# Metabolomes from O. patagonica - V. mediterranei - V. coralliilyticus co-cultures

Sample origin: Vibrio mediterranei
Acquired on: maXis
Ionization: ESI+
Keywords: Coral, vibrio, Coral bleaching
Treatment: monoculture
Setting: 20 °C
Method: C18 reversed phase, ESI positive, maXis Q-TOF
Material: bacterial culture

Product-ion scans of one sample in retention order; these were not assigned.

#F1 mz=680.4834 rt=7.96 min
mass/charge;Abund
135.1165;12
139.1109;11
155.0110;17
191.1795;30
209.1906;17
239.2344;12
283.2313;20
313.2739;90
314.2748;11
521.4600;100
522.4543;32
523.4703;16
539.4658;78
540.4713;49

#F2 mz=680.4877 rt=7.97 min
mass/charge;Abund
95.0882;20
153.1285;7
192.1841;10
209.1856;8
239.2368;16
252.2265;14
283.2283;12
284.2288;10
313.2729;71
314.2755;15
521.4554;100
522.4578;39
539.4613;43
540.4772;20

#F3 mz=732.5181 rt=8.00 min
mass/charge;Abund
142.0277;22
162.9087;15
184.8875;20
263.2303;30
268.0637;18
306.2788;16
337.2720;15
461.0522;15
556.1851;15
573.4879;100
574.4953;34
589.4908;31
590.4881;15
731.0087;16

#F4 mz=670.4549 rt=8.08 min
mass/charge;Abund
226.8744;6
233.1711;6
276.9921;6
319.0421;7
324.1232;6
338.8337;8
424.9749;6
447.2893;7
455.3176;6
505.3223;8
533.4106;10
623.0203;6
667.9731;7
670.4556;100

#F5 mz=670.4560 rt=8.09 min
mass/charge;Abund
175.1329;8
237.2098;7
355.9735;6
359.0359;8
373.2267;8
377.2630;7
451.0769;11
526.9126;6
527.4197;7
533.4235;9
622.0350;16
623.0418;6
653.0134;7
670.4518;100

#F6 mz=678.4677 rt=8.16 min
mass/charge;Abund
121.0999;15
125.1300;13
151.1474;14
191.8941;13
206.8799;14
213.1881;13
311.2540;15
323.1351;17
339.2968;19
353.2682;100
354.2757;37
381.3007;21
538.4478;15
675.4383;16

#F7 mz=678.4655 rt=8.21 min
mass/charge;Abund
137.1310;9
219.2103;8
237.2214;7
240.8429;7
248.9861;8
313.2784;9
314.2762;8
327.2557;6
353.2639;100
421.2263;7
538.4614;15
577.3073;12
579.9948;6
617.4118;6

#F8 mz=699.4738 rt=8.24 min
mass/charge;Abund
117.0754;11
117.0902;10
209.1539;11
223.0837;11
227.1263;14
234.1872;12
242.8470;10
337.1617;14
349.9158;10
555.4324;12
561.4626;12
661.0814;10
697.4902;13
699.4760;100

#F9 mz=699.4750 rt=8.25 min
mass/charge;Abund
117.0952;7
226.9496;5
311.3071;5
334.9840;6
418.2820;5
420.8636;7
447.3002;8
448.2868;5
451.3412;5
490.9841;5
577.4553;6
697.3497;7
697.4109;5
699.4794;100

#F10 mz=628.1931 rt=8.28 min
mass/charge;Abund
223.0634;66
225.0428;23
266.9987;31
281.0168;21
281.0503;21
282.0532;19
285.0098;53
286.0147;20
299.0644;37
341.0313;16
355.0714;100
356.0828;29
357.0672;16
359.0331;24

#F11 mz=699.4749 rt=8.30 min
mass/charge;Abund
191.9048;15
216.1813;23
235.2375;15
278.9844;21
333.1900;15
344.7804;21
351.3464;24
488.3448;16
506.3441;16
533.3839;15
657.4042;15
696.0569;25
697.3329;18
699.4838;100

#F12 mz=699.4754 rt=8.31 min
mass/charge;Abund
212.0036;10
217.1095;9
249.0890;9
255.1625;13
258.8087;14
281.1437;10
311.1344;13
381.2969;14
447.2894;11
559.4199;11
615.2549;10
649.5333;12
679.3162;9
699.4790;100
